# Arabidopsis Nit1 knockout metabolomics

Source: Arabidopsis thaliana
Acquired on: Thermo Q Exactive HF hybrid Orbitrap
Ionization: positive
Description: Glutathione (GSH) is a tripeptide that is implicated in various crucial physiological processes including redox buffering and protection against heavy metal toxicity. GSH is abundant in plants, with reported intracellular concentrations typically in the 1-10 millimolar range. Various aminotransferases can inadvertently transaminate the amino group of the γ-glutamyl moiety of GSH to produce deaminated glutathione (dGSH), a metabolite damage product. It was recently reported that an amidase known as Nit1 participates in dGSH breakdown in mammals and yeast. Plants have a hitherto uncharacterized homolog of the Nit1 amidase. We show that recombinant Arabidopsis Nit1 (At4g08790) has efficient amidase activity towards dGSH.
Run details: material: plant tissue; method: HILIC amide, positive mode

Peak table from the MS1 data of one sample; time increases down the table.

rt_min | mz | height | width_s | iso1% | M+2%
7.98 | 332.1456 | 5.5e6 | 3 | 13 | -
7.98 | 130.0501 | 4.3e6 | 9 | - | -
7.98 | 173.0560 | 3.9e6 | 4 | 6 | -
7.98 | 92.0593 | 2.8e6 | 2 | - | -
7.98 | 286.1766 | 2.5e6 | 5 | - | -
7.98 | 365.1825 | 2.2e6 | 3 | 22 | -
7.98 | 261.1449 | 2.0e6 | 3 | - | -
7.98 | 114.0552 | 1.6e6 | 8 | - | -
7.98 | 453.2244 | 1.5e6 | 3 | 65 | -
7.98 | 218.1271 | 1.4e6 | 3 | - | -
7.98 | 285.1119 | 1.3e6 | 4 | - | -
7.98 | 304.1144 | 1.2e6 | 3 | - | -
7.99 | 90.0584 | 4.2e6 | 3 | - | -
7.99 | 90.0517 | 3.5e6 | 2 | - | -
7.99 | 90.0704 | 1.5e6 | 3 | - | -
8.00 | 116.0708 | 7.4e6 | 2 | - | -
8.00 | 337.1399 | 6.9e6 | 2 | 16 | -
8.00 | 366.1698 | 2.2e6 | 3 | 13 | -
8.00 | 262.1290 | 2.0e6 | 5 | - | -
8.00 | 196.0642 | 1.8e6 | 9 | - | -
8.00 | 258.0977 | 1.7e6 | 3 | - | -
8.00 | 260.1609 | 1.5e6 | 2 | - | -
8.00 | 304.1770 | 1.1e6 | 3 | - | -
8.00 | 343.0433 | 5.2e6 | 2 | 11 | -
8.00 | 394.1351 | 4.7e6 | 2 | 19 | -
8.00 | 322.1138 | 2.6e6 | 2 | - | -
8.00 | 357.2137 | 1.7e6 | 3 | - | -
8.00 | 327.0693 | 1.5e6 | 2 | - | -
8.00 | 436.1455 | 1.3e6 | 2 | - | -
8.00 | 396.1079 | 1.2e6 | 7 | - | -
8.01 | 383.1315 | 1.3e6 | 3 | 23 | -
8.01 | 245.1499 | 1.3e6 | 4 | 12 | -
8.02 | 90.0589 | 1.6e6 | 5 | 14 | -
8.02 | 176.0669 | 2.7e6 | 2 | - | -
8.02 | 148.0969 | 2.7e6 | 1 | - | -
8.03 | 120.0657 | 5.8e6 | 2 | - | -
8.03 | 203.1030 | 5.8e6 | 3 | 10 | -
8.03 | 180.0869 | 5.5e6 | 6 | 7 | -
8.04 | 162.0763 | 8.0e6 | 6 | - | -
8.04 | 147.0765 | 5.9e6 | 8 | 5 | -
8.04 | 295.1295 | 3.3e6 | 3 | 14 | -
8.04 | 541.1828 | 1.8e6 | 2 | - | -
8.05 | 187.1556 | 5.0e6 | 3 | 9 | -
8.05 | 123.0653 | 3.2e6 | 2 | - | -
8.05 | 510.2567 | 2.7e6 | 3 | 22 | -
8.05 | 370.1550 | 1.4e6 | 4 | 20 | -
8.05 | 102.0915 | 1.2e6 | 4 | - | -
8.05 | 319.1141 | 5.0e6 | 3 | 15 | -
8.05 | 216.0858 | 4.8e6 | 21 | - | -
8.05 | 184.1812 | 2.8e6 | 3 | 12 | -
8.05 | 357.0699 | 2.1e6 | 3 | - | -
8.05 | 163.1331 | 2.0e6 | 51 | - | -
8.05 | 122.0814 | 1.4e6 | 3 | - | -
8.06 | 205.1186 | 6.7e6 | 4 | 10 | -
8.06 | 285.1186 | 4.1e6 | 4 | 11 | -
8.06 | 87.0443 | 1.5e6 | 5 | - | -
8.06 | 341.0962 | 1.2e6 | 3 | - | -
8.06 | 377.1850 | 1.1e6 | 3 | - | -
8.07 | 307.1004 | 7.1e6 | 4 | 13 | -
8.07 | 323.0745 | 7.1e6 | 4 | 11 | 6
8.07 | 294.1551 | 3.2e6 | 3 | 17 | -
8.07 | 350.1021 | 2.0e6 | 2 | - | -
8.07 | 105.0548 | 1.5e6 | 4 | - | -
8.07 | 342.1399 | 1.4e6 | 3 | - | -
8.07 | 388.0581 | 1.2e6 | 2 | - | -
8.07 | 261.1086 | 1.2e6 | 6 | - | -
8.07 | 305.1461 | 9.8e6 | 4 | - | -
8.07 | 356.0773 | 7.8e6 | 2 | 9 | 14
8.07 | 279.1192 | 3.6e6 | 4 | 10 | -
8.07 | 225.0431 | 3.3e6 | 5 | 7 | -
8.07 | 243.1092 | 2.6e6 | 2 | - | -
8.07 | 270.1187 | 1.5e6 | 3 | - | -
8.07 | 164.0919 | 1.2e6 | 3 | - | -
8.08 | 146.0812 | 9.9e6 | 2 | 6 | -
8.08 | 212.0227 | 4.5e6 | 3 | 5 | -
8.08 | 258.1188 | 3.9e6 | 3 | 10 | -
8.08 | 501.2451 | 2.1e6 | 3 | 26 | -
8.08 | 223.0817 | 1.6e6 | 3 | - | -
8.09 | 88.0759 | 8.9e6 | 10 | - | -
8.09 | 130.0501 | 7.4e6 | 2 | 6 | -
8.09 | 192.0691 | 4.6e6 | 2 | - | -
8.09 | 263.1243 | 2.4e6 | 5 | 10 | -
8.09 | 192.0869 | 1.9e6 | 3 | 11 | -
8.09 | 330.1400 | 1.9e6 | 3 | - | -
8.09 | 263.0743 | 1.3e6 | 3 | - | -
8.09 | 280.0854 | 7.8e6 | 2 | 11 | -
8.09 | 303.1379 | 4.8e6 | 4 | 15 | 6
8.09 | 395.1932 | 4.7e6 | 2 | 19 | -
8.09 | 326.1087 | 3.7e6 | 2 | 13 | -
8.09 | 174.0764 | 3.5e6 | 2 | - | -
8.09 | 248.1133 | 3.1e6 | 2 | 11 | -
8.09 | 240.2075 | 2.5e6 | 3 | 18 | -
8.09 | 228.1711 | 2.4e6 | 2 | 13 | -
8.09 | 275.0168 | 2.3e6 | 9 | 11 | -
8.09 | 102.0551 | 2.0e6 | 5 | - | -
8.09 | 516.2450 | 2.0e6 | 2 | 28 | -
8.09 | 230.1140 | 1.7e6 | 2 | - | -
8.09 | 128.0708 | 1.6e6 | 3 | - | -
8.09 | 259.0429 | 1.5e6 | 9 | - | -
8.09 | 156.0657 | 1.5e6 | 2 | - | -
8.09 | 248.0956 | 1.4e6 | 3 | - | -
8.09 | 221.1136 | 1.3e6 | 2 | - | -
8.09 | 373.0739 | 1.2e6 | 2 | - | -
8.10 | 254.0874 | 7.4e6 | 3 | 8 | -
8.10 | 408.1436 | 4.6e6 | 2 | - | -
8.10 | 219.0504 | 1.4e6 | 4 | - | -
8.11 | 130.0694 | 9.6e6 | 3 | 11 | -
8.11 | 83.0605 | 4.7e6 | 4 | - | -
8.11 | 113.0000 | 3.0e6 | 4 | - | -
8.11 | 112.0871 | 2.2e6 | 5 | - | -
8.11 | 209.0846 | 2.1e6 | 3 | 18 | -
8.11 | 454.1861 | 2.0e6 | 3 | 18 | -
8.11 | 375.1772 | 1.8e6 | 3 | 17 | -
8.11 | 134.0974 | 1.8e6 | 3 | - | -
8.11 | 499.1964 | 1.8e6 | 2 | 22 | -
8.11 | 130.0633 | 1.4e6 | 3 | - | -
8.12 | 230.1979 | 3.8e6 | 3 | 11 | -
8.12 | 429.1333 | 3.7e6 | 3 | 21 | -
8.12 | 156.1497 | 1.2e6 | 2 | - | -
8.13 | 189.1236 | 8.9e6 | 3 | 8 | -
8.13 | 303.1667 | 8.8e6 | 2 | 14 | -
8.13 | 112.0758 | 8.6e6 | 2 | 7 | -
8.13 | 287.0700 | 7.8e6 | 3 | 12 | 6
8.13 | 404.1769 | 4.5e6 | 3 | 19 | -
8.13 | 197.0898 | 2.6e6 | 3 | - | -
8.13 | 545.2382 | 2.0e6 | 2 | - | -
8.13 | 200.1761 | 1.7e6 | 3 | - | -
8.13 | 158.0814 | 1.4e6 | 6 | - | -
8.13 | 70.0652 | 6.9e6 | 2 | - | -
8.13 | 129.1023 | 4.5e6 | 4 | 10 | -
8.13 | 272.1609 | 3.3e6 | 4 | 15 | -
8.13 | 356.1193 | 2.1e6 | 4 | - | -
8.13 | 265.1221 | 2.0e6 | 5 | - | -
8.14 | 70.0653 | 7.2e6 | 3 | - | -
8.14 | 213.0639 | 3.5e6 | 3 | - | -
8.14 | 336.1594 | 1.1e6 | 3 | - | -
8.15 | 162.0950 | 2.6e6 | 4 | - | -
8.15 | 217.1186 | 2.5e6 | 3 | - | -
8.15 | 249.1085 | 1.7e6 | 9 | 9 | -
8.15 | 382.2010 | 1.4e6 | 2 | - | -
8.15 | 150.0763 | 1.2e6 | 5 | - | -
8.15 | 357.2138 | 6.0e6 | 6 | - | -
8.15 | 306.1488 | 3.1e6 | 4 | 23 | -
8.15 | 369.2139 | 2.4e6 | 4 | 22 | -
8.15 | 510.2200 | 2.0e6 | 3 | - | -
8.15 | 118.0653 | 1.9e6 | 39 | - | -
8.15 | 494.1875 | 1.8e6 | 2 | - | -
8.15 | 585.2659 | 1.7e6 | 3 | 32 | -
8.15 | 434.1055 | 1.6e6 | 4 | - | -
8.15 | 592.2635 | 1.4e6 | 4 | - | -
8.16 | 164.0707 | 4.4e6 | 3 | 9 | -
8.16 | 243.1091 | 2.2e6 | 3 | - | -
8.16 | 419.1454 | 1.7e6 | 2 | 30 | -
8.16 | 306.0490 | 1.6e6 | 3 | - | -
8.16 | 329.1349 | 1.3e6 | 2 | - | -
8.16 | 192.0655 | 1.3e6 | 2 | - | -
8.17 | 173.0924 | 9.7e6 | 3 | 8 | -
8.17 | 187.1080 | 6.4e6 | 4 | - | -
8.17 | 286.1418 | 4.2e6 | 3 | 12 | -
8.18 | 100.0759 | 7.7e6 | 6 | - | -
8.18 | 219.0979 | 4.6e6 | 6 | - | -
8.18 | 229.1299 | 3.3e6 | 3 | - | -
8.18 | 286.0926 | 2.0e6 | 5 | - | -
8.18 | 259.0929 | 2.0e6 | 4 | - | -
8.19 | 184.0720 | 4.5e6 | 3 | 6 | 9
8.19 | 132.0479 | 3.7e6 | 21 | 4 | -
8.19 | 118.0864 | 3.3e6 | 5 | - | -
8.19 | 319.0961 | 2.2e6 | 3 | - | -
8.19 | 224.0769 | 1.3e6 | 3 | - | -
8.19 | 228.0997 | 1.2e6 | 3 | - | -
8.20 | 278.1239 | 4.2e6 | 7 | 12 | -
8.20 | 277.1035 | 2.6e6 | 3 | - | -
8.20 | 245.0061 | 1.7e6 | 2 | - | -
8.20 | 241.0822 | 1.7e6 | 5 | - | -
8.20 | 204.0869 | 1.6e6 | 4 | - | -
8.20 | 189.0396 | 1.5e6 | 3 | - | -
8.20 | 240.2074 | 1.3e6 | 3 | - | -
8.20 | 231.0981 | 1.3e6 | 6 | - | -
8.20 | 88.0758 | 9.1e6 | 2 | - | -
8.20 | 135.0846 | 2.4e6 | 1 | - | -
8.22 | 197.1732 | 1.9e6 | 52 | - | -
8.22 | 116.0708 | 8.9e6 | 15 | 6 | -
8.22 | 135.0846 | 6.7e6 | 2 | 11 | -
8.22 | 510.2201 | 4.8e6 | 2 | 27 | -
8.22 | 432.2459 | 3.0e6 | 3 | 17 | -
8.22 | 261.1085 | 2.9e6 | 2 | 10 | -
8.22 | 247.1292 | 2.6e6 | 2 | 11 | -
8.22 | 74.0965 | 2.3e6 | 22 | - | -
8.22 | 343.1981 | 2.0e6 | 6 | 16 | -
8.22 | 71.0493 | 1.4e6 | 3 | - | -
8.23 | 314.1098 | 3.6e6 | 6 | 12 | -
8.23 | 502.2627 | 3.5e6 | 2 | 28 | -
8.23 | 118.0864 | 3.4e6 | 16 | - | -
8.23 | 344.0759 | 1.4e6 | 4 | - | -
8.25 | 73.0289 | 1.4e6 | 6 | - | -
8.27 | 90.0552 | 7.7e6 | 5 | - | -
8.27 | 64.0190 | 5.2e6 | 5 | - | -
8.27 | 64.0201 | 3.2e6 | 5 | - | -
8.27 | 214.0836 | 2.5e6 | 5 | 17 | -
8.27 | 258.2178 | 2.1e6 | 3 | - | -
